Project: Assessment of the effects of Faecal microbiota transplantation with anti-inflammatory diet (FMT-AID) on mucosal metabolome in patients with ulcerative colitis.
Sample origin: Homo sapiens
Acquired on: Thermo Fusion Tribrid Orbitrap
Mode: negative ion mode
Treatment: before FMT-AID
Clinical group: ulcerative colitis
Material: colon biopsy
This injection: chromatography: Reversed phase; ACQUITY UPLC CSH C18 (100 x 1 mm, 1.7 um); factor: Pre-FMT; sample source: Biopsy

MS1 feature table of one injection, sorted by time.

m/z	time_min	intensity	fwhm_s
294.9860	8.90	1.0e5	12
248.9805	8.90	9.2e4	12
583.2566	8.90	5.0e4	7
355.1765	8.90	1.8e4	11
390.8745	8.90	1.7e4	48
182.0751	8.90	1.7e4	320
260.9023	8.90	1.4e4	53
237.0770	8.90	1.2e4	18
429.2132	8.90	1.1e4	16
249.9640	8.90	9.0e3	43
187.1340	8.90	8.7e3	9
174.9605	8.90	7.4e3	21
223.0977	8.93	6.8e4	11
541.2659	8.93	3.2e4	11
413.2183	8.93	2.5e4	18
262.9119	8.93	1.7e4	53
257.1396	8.93	1.5e4	48
148.9389	8.93	1.2e4	80
248.0726	8.93	9.3e3	50
166.0590	8.93	7.2e3	27
181.0870	8.93	6.6e3	46
407.2077	8.96	4.7e4	7
385.1870	8.96	4.1e4	7
470.2219	8.96	3.8e4	7
329.1906	8.96	3.1e4	7
339.1815	8.96	3.1e4	7
411.2390	8.96	3.1e4	12
708.1892	8.96	2.5e4	11
316.2131	8.96	2.5e4	12
302.1975	8.96	2.5e4	9
411.2026	8.96	1.2e4	7
232.9928	8.96	9.2e3	44
388.8740	8.96	8.5e3	23
207.9676	8.96	7.6e3	92
288.9367	8.96	7.4e3	41
159.1026	8.98	9.3e4	11
154.9904	8.98	5.2e4	9
240.0515	8.98	3.0e4	11
539.2500	8.98	1.6e4	9
156.9875	8.98	1.3e4	9
662.1475	9.01	3.9e4	7
665.3885	9.01	3.0e4	7
166.0509	9.01	2.9e4	14
413.2547	9.01	2.8e4	23
287.1502	9.01	2.6e4	11
191.1077	9.01	9.8e3	9
159.9793	9.01	8.3e3	41
362.8755	9.01	7.3e3	41
115.9069	9.01	6.5e3	14
483.2350	9.04	1.0e5	9
272.1869	9.04	9.9e4	7
353.1608	9.04	9.9e4	7
395.1826	9.04	7.1e4	7
253.1083	9.04	6.4e4	9
225.1133	9.04	4.1e4	14
209.0820	9.04	3.5e4	9
258.9160	9.04	2.9e4	57
257.0491	9.04	2.5e4	59
222.1136	9.04	1.8e4	9
185.0383	9.04	1.7e4	101
330.8994	9.04	1.5e4	50
525.2710	9.04	1.3e4	7
176.9521	9.04	1.1e4	52
112.9723	9.04	1.0e4	87
286.9699	9.04	9.5e3	11
341.1146	9.04	8.7e3	9
116.9145	9.04	7.6e3	16
100.9223	9.04	6.9e3	16
328.9039	9.07	3.5e4	52
635.7957	9.07	2.5e4	9
283.1553	9.07	2.1e4	18
520.9105	9.07	9.5e3	43
238.0776	9.07	8.4e3	34
194.9243	9.10	4.8e4	84
387.2389	9.10	3.0e4	9
417.2133	9.10	2.7e4	7
179.0713	9.10	2.5e4	11
299.0311	9.10	2.3e4	27
162.9823	9.10	1.4e4	272
112.0232	9.10	1.2e4	381
110.0246	9.10	9.8e3	14
174.9605	9.10	7.9e3	11
130.9835	9.10	7.7e3	28
104.9288	9.10	7.3e3	30
192.9288	9.13	1.1e5	85
169.0869	9.13	8.3e4	18
325.1660	9.13	7.9e4	12
260.9164	9.13	4.5e4	53
475.1980	9.13	3.0e4	7
104.9537	9.13	2.3e4	53
514.8935	9.13	2.1e4	48
213.0153	9.13	1.7e4	52
143.0712	9.13	1.5e4	343
313.2022	9.13	1.3e4	9
662.1838	9.13	1.2e4	7
398.8868	9.13	1.0e4	41
374.9067	9.13	9.4e3	41
526.8492	9.13	7.9e3	14
464.8788	9.13	7.9e3	44
431.1713	9.16	8.8e4	7
378.9186	9.16	8.8e4	52
362.1724	9.16	6.9e4	7
384.9355	9.16	4.3e4	48
446.9060	9.16	4.1e4	50
91.0129	9.16	3.9e4	20
173.1183	9.16	3.8e4	11
452.9230	9.16	2.6e4	46
271.1553	9.16	2.6e4	16
326.9035	9.16	2.4e4	50
289.0695	9.16	2.3e4	9
396.8913	9.16	2.3e4	46
183.1026	9.16	2.0e4	11
238.9318	9.16	2.0e4	48
102.9333	9.16	1.9e4	78
267.0877	9.16	1.7e4	18
224.0565	9.16	1.2e4	7
203.1289	9.16	1.0e4	28
130.9287	9.16	9.5e3	9
237.1134	9.19	1.1e5	7
316.9481	9.19	9.8e4	50
429.2132	9.19	8.9e4	7
102.9566	9.19	6.3e4	55
146.9232	9.19	5.8e4	87
185.1183	9.19	4.9e4	11
625.2619	9.19	3.0e4	12
198.9316	9.19	2.9e4	52
383.2077	9.19	2.4e4	9
211.1340	9.19	2.2e4	16
255.0728	9.19	1.9e4	9
112.9989	9.19	1.9e4	36
291.1600	9.19	1.8e4	7
394.8911	9.19	1.6e4	48
552.3676	9.19	1.2e4	34
463.1615	9.19	1.2e4	11
261.1498	9.19	1.1e4	9
241.1446	9.22	5.2e4	12
415.2703	9.22	5.0e4	9
225.1497	9.22	3.8e4	7
371.2439	9.22	2.5e4	20
226.9661	9.22	2.3e4	53
306.9193	9.22	2.0e4	46
199.1340	9.22	2.0e4	23
209.1184	9.22	1.7e4	9
357.0619	9.22	1.7e4	7
463.3025	9.22	1.6e4	48
297.1710	9.22	1.4e4	37
180.8996	9.22	1.2e4	52
221.9867	9.22	1.2e4	66
257.9191	9.22	9.6e3	23
267.1241	9.22	8.3e3	12
109.0293	9.22	7.6e3	59
227.1290	9.25	1.0e5	12
289.1059	9.25	7.1e4	7
357.0933	9.25	6.6e4	7
411.2390	9.25	4.7e4	11
221.1184	9.25	2.6e4	7
335.1017	9.25	1.9e4	7
193.9917	9.25	1.8e4	68
145.9416	9.25	9.5e3	53
115.9342	9.25	7.3e3	11
272.1869	9.28	6.4e4	9
437.2158	9.28	5.5e4	9
431.2288	9.28	4.0e4	7
415.2339	9.28	3.8e4	7
417.1896	9.28	3.5e4	11
399.2026	9.28	3.3e4	7
297.1346	9.28	2.9e4	7
405.2051	9.28	2.0e4	14
302.6336	9.28	1.4e4	16
435.2001	9.28	1.3e4	11
257.1760	9.28	1.1e4	20
287.6119	9.28	1.1e4	64
606.2745	9.28	9.6e3	28
407.2400	9.31	8.1e4	7
393.2282	9.31	5.1e4	14
294.1842	9.31	5.0e4	7
235.0977	9.31	3.5e4	9
676.1631	9.31	2.6e4	23
189.1285	9.31	2.5e4	7
279.1603	9.31	2.1e4	7
309.1748	9.31	1.5e4	23
299.1866	9.31	8.8e3	30
72.9929	9.31	8.1e3	25
383.2441	9.34	4.0e4	20
177.0920	9.34	3.4e4	9
91.0056	9.34	3.2e4	7
238.0722	9.34	2.2e4	12
305.1608	9.34	2.0e4	11
409.2233	9.34	1.8e4	7
255.1603	9.34	1.0e4	31
682.1501	9.37	1.0e5	9
728.1559	9.37	9.7e4	9
173.1182	9.37	9.3e4	9
73.3519	9.37	7.8e4	9
315.1967	9.37	7.6e4	5
650.1393	9.37	7.1e4	7
269.1396	9.37	6.0e4	11
431.1713	9.37	5.9e4	7
327.2178	9.37	3.4e4	18
668.1707	9.37	2.6e4	9
